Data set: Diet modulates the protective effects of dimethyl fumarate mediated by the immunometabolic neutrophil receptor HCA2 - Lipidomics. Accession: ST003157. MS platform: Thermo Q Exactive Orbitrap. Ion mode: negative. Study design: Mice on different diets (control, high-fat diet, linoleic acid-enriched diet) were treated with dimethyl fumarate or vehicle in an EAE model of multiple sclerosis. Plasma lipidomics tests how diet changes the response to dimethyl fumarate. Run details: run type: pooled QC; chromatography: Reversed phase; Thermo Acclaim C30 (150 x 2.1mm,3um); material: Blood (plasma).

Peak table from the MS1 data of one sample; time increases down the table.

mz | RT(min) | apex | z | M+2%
923.4971 | 6.92 | 6.7e5 | 1 | -
1059.4717 | 6.92 | 4.2e5 | 1 | 16
604.4615 | 6.92 | 3.6e5 | 1 | -
686.5214 | 6.92 | 3.4e5 | - | -
1127.4589 | 6.92 | 2.8e5 | 1 | -
890.5176 | 6.92 | 2.2e5 | 1 | -
732.5264 | 6.92 | 2.1e5 | - | -
762.5075 | 6.92 | 2.0e5 | 1 | -
1195.4475 | 6.92 | 1.8e5 | 1 | -
1263.4315 | 6.92 | 1.5e5 | - | -
843.5183 | 6.92 | 1.5e5 | 1 | -
958.5062 | 6.92 | 1.5e5 | 1 | -
1530.0458 | 6.92 | 1.2e5 | - | -
1532.8309 | 6.92 | 1.2e5 | 1 | -
446.3762 | 6.92 | 1.2e5 | - | -
818.4977 | 6.92 | 1.1e5 | 1 | -
777.4940 | 6.92 | 9.8e4 | - | -
913.4689 | 6.92 | 9.3e4 | 1 | 49
1049.4438 | 6.92 | 9.3e4 | 1 | -
1026.4927 | 6.92 | 8.8e4 | 1 | -
1094.4774 | 6.92 | 8.8e4 | - | -
709.5057 | 6.92 | 8.6e4 | - | -
1005.4999 | 6.92 | 8.4e4 | - | -
1462.0571 | 6.92 | 8.1e4 | - | -
1073.4856 | 6.92 | 7.7e4 | - | -
1331.4204 | 6.92 | 7.3e4 | - | -
866.5556 | 6.92 | 6.5e4 | - | -
733.5517 | 6.92 | 5.9e4 | - | -
531.4412 | 6.92 | 5.8e4 | - | -
1209.4614 | 6.92 | 5.8e4 | - | -
937.5130 | 6.92 | 5.7e4 | - | -
586.4505 | 6.92 | 5.6e4 | - | -
1008.4718 | 6.92 | 5.6e4 | - | -
983.4542 | 6.92 | 5.0e4 | - | -
660.4617 | 6.92 | 4.7e4 | - | -
1142.4762 | 6.92 | 4.5e4 | - | -
1516.8352 | 6.95 | 5.3e5 | 1 | 28
816.5404 | 6.95 | 1.8e5 | - | -
1036.4997 | 6.95 | 1.7e5 | - | -
1473.8310 | 6.95 | 1.6e5 | - | -
763.5613 | 6.95 | 9.1e4 | - | -
845.4808 | 6.95 | 8.9e4 | - | -
1144.4428 | 6.95 | 4.7e4 | - | -
900.5255 | 7.00 | 3.1e5 | - | -
968.5120 | 7.00 | 2.8e5 | 1 | -
806.4969 | 7.00 | 1.9e5 | 1 | -
994.4475 | 7.00 | 1.6e5 | 1 | -
1585.8262 | 7.00 | 7.9e4 | - | -
1191.7700 | 7.03 | 5.9e5 | 1 | -
969.6093 | 7.03 | 5.2e5 | 1 | -
790.4851 | 7.03 | 4.6e5 | 1 | -
858.4728 | 7.03 | 2.8e5 | 1 | -
1574.7385 | 7.03 | 2.8e5 | 1 | 36
1189.7551 | 7.03 | 2.5e5 | 1 | -
652.4559 | 7.03 | 2.4e5 | - | -
1405.2768 | 7.03 | 2.3e5 | - | -
1254.7664 | 7.03 | 2.1e5 | - | -
926.4596 | 7.03 | 1.9e5 | 1 | -
925.5062 | 7.03 | 1.6e5 | - | -
481.4260 | 7.03 | 1.4e5 | 1 | -
1305.6954 | 7.03 | 1.2e5 | - | -
1062.4344 | 7.03 | 1.2e5 | - | -
1170.5085 | 7.03 | 1.2e5 | - | -
1228.7498 | 7.03 | 1.0e5 | - | -
1452.7807 | 7.03 | 1.0e5 | 1 | -
718.5469 | 7.03 | 9.8e4 | - | -
1130.4216 | 7.03 | 8.5e4 | - | -
790.5272 | 7.03 | 7.3e4 | - | -
1076.4583 | 7.03 | 6.1e4 | - | -
916.5331 | 7.08 | 4.8e5 | 1 | -
966.5474 | 7.08 | 4.5e5 | 1 | 18
984.5195 | 7.08 | 3.3e5 | 1 | 20
1034.5353 | 7.08 | 2.9e5 | 1 | -
838.5393 | 7.08 | 2.1e5 | - | -
1102.5213 | 7.08 | 1.6e5 | 1 | -
817.5395 | 7.08 | 1.5e5 | - | -
1131.7496 | 7.08 | 1.3e5 | - | -
1485.9543 | 7.08 | 1.3e5 | - | -
736.5218 | 7.08 | 8.1e4 | - | -
1188.4817 | 7.08 | 7.4e4 | 1 | -
378.1530 | 7.08 | 6.1e4 | - | -
836.5439 | 7.08 | 5.3e4 | - | -
344.0044 | 7.08 | 4.5e4 | - | -
749.5454 | 7.10 | 6.1e5 | 1 | -
1017.4997 | 7.10 | 4.7e5 | 1 | 18
619.4802 | 7.10 | 3.9e5 | - | -
689.5239 | 7.10 | 2.8e5 | 1 | -
842.5548 | 7.10 | 2.2e5 | 1 | -
1446.0995 | 7.10 | 2.0e5 | - | -
1052.5070 | 7.10 | 2.0e5 | 1 | -
843.5025 | 7.10 | 1.8e5 | - | -
1354.7831 | 7.10 | 1.8e5 | 1 | -
1153.4754 | 7.10 | 1.8e5 | - | -
1514.0872 | 7.10 | 1.6e5 | 1 | -
2071.3227 | 7.10 | 1.3e5 | - | -
1582.0740 | 7.10 | 1.3e5 | 1 | -
803.5081 | 7.10 | 1.3e5 | 1 | -
819.5167 | 7.10 | 1.3e5 | - | -
712.5359 | 7.10 | 1.2e5 | - | -
895.5415 | 7.10 | 1.1e5 | - | -
789.5757 | 7.10 | 1.1e5 | 1 | -
963.5275 | 7.10 | 1.0e5 | - | -
1550.0984 | 7.10 | 1.0e5 | - | -
792.5394 | 7.10 | 9.0e4 | - | -
1650.0661 | 7.10 | 8.4e4 | - | -
871.4957 | 7.10 | 8.2e4 | - | -
966.4987 | 7.10 | 8.2e4 | - | -
1719.0471 | 7.10 | 7.4e4 | - | -
686.4760 | 7.10 | 7.1e4 | - | -
737.5229 | 7.10 | 6.7e4 | - | -
1099.5040 | 7.10 | 6.2e4 | - | -
1031.5164 | 7.10 | 5.7e4 | - | -
712.4688 | 7.10 | 5.0e4 | - | -
787.5587 | 7.10 | 4.9e4 | - | -
688.4925 | 7.15 | 7.1e5 | 1 | 10
949.5124 | 7.15 | 7.0e5 | 1 | -
1085.4871 | 7.15 | 3.1e5 | - | -
884.4883 | 7.15 | 1.5e5 | 1 | -
759.5666 | 7.15 | 1.1e5 | 1 | -
735.5216 | 7.15 | 1.1e5 | - | -
1120.4951 | 7.15 | 1.0e5 | 1 | -
1020.4640 | 7.15 | 1.0e5 | - | -
1289.4476 | 7.15 | 8.7e4 | - | -
1518.0588 | 7.15 | 8.4e4 | - | -
1007.4701 | 7.15 | 7.6e4 | - | -
1222.4629 | 7.15 | 6.5e4 | - | -
1786.0333 | 7.15 | 4.2e4 | - | -
1167.4909 | 7.15 | 4.1e4 | - | -
1167.7008 | 7.20 | 6.9e5 | 1 | 26
1474.8276 | 7.20 | 5.9e5 | 1 | 29
794.4988 | 7.20 | 3.0e5 | 1 | -
816.5011 | 7.20 | 2.5e5 | 1 | -
844.5130 | 7.20 | 2.3e5 | 1 | -
645.5104 | 7.20 | 2.1e5 | 1 | -
1235.6870 | 7.20 | 1.3e5 | 1 | -
1088.4518 | 7.20 | 8.4e4 | - | -
678.4719 | 7.20 | 6.8e4 | - | -
1303.6743 | 7.20 | 6.7e4 | - | -
1151.7064 | 7.23 | 5.1e5 | 1 | 22
934.5049 | 7.23 | 4.5e5 | 1 | 13
1127.7068 | 7.23 | 2.7e5 | 1 | -
1081.7000 | 7.23 | 2.3e5 | 1 | -
1070.4796 | 7.23 | 2.2e5 | 1 | -
1219.6927 | 7.23 | 1.2e5 | - | -
952.4765 | 7.23 | 1.1e5 | 1 | -
1542.8149 | 7.23 | 1.0e5 | 1 | -
1357.4370 | 7.23 | 6.6e4 | - | -
866.5169 | 7.28 | 6.0e5 | 1 | -
670.5265 | 7.28 | 4.3e5 | 1 | -
716.5342 | 7.28 | 3.8e5 | 1 | -
1002.4919 | 7.28 | 3.0e5 | 1 | -
630.4776 | 7.28 | 2.6e5 | 1 | -
1396.7946 | 7.28 | 2.1e5 | 1 | 36
1287.7432 | 7.28 | 1.7e5 | 1 | -
1138.4679 | 7.28 | 1.4e5 | 1 | -
1206.4553 | 7.28 | 1.0e5 | - | -
1274.4395 | 7.28 | 7.0e4 | - | -
1464.7866 | 7.28 | 5.7e4 | - | -
924.4768 | 7.28 | 5.7e4 | - | -
634.4458 | 7.32 | 9.1e4 | - | -
1207.7655 | 7.32 | 5.3e4 | - | -
760.4921 | 7.36 | 3.2e5 | 1 | -
810.5056 | 7.36 | 1.6e5 | - | -
1282.4849 | 7.36 | 1.6e5 | 1 | -
1068.4919 | 7.36 | 1.1e5 | - | -
1646.0684 | 7.36 | 6.4e4 | - | -
758.5370 | 7.36 | 5.6e4 | - | -
1696.0830 | 7.36 | 5.3e4 | - | -
719.4879 | 7.36 | 5.1e4 | - | -
592.4346 | 7.38 | 7.2e5 | 1 | 9
1078.5224 | 7.38 | 6.1e5 | 1 | 28
818.5558 | 7.38 | 4.9e5 | 1 | 14
1146.5106 | 7.38 | 3.8e5 | 1 | 29
1096.4937 | 7.38 | 3.0e5 | 1 | 15
1214.4984 | 7.38 | 2.4e5 | 1 | -
1164.4823 | 7.38 | 1.9e5 | 1 | -
1722.0959 | 7.38 | 1.7e5 | 1 | -
1654.1097 | 7.38 | 1.7e5 | 1 | -
1790.0799 | 7.38 | 1.7e5 | 1 | -
888.5761 | 7.38 | 1.6e5 | 1 | -
481.4257 | 7.38 | 1.6e5 | - | -
864.5328 | 7.38 | 1.3e5 | 1 | -
1350.4732 | 7.38 | 1.1e5 | - | -
891.5514 | 7.38 | 1.1e5 | - | -
868.5706 | 7.38 | 1.0e5 | - | -
952.2366 | 7.38 | 9.4e4 | - | -
932.5194 | 7.38 | 9.3e4 | 1 | -
918.5873 | 7.38 | 9.1e4 | 1 | -
1300.4563 | 7.38 | 8.9e4 | 1 | -
873.6706 | 7.38 | 8.9e4 | 1 | -
845.5264 | 7.38 | 8.8e4 | - | -
1038.4587 | 7.38 | 8.2e4 | - | -
1730.0504 | 7.38 | 7.6e4 | - | -
656.4539 | 7.38 | 7.1e4 | - | -
1578.0734 | 7.38 | 7.0e4 | 1 | -
1136.4813 | 7.38 | 7.0e4 | - | -
1092.5377 | 7.38 | 6.2e4 | - | -
956.5634 | 7.38 | 5.9e4 | - | -
1106.4470 | 7.38 | 5.5e4 | - | -
1024.5512 | 7.38 | 5.4e4 | - | -
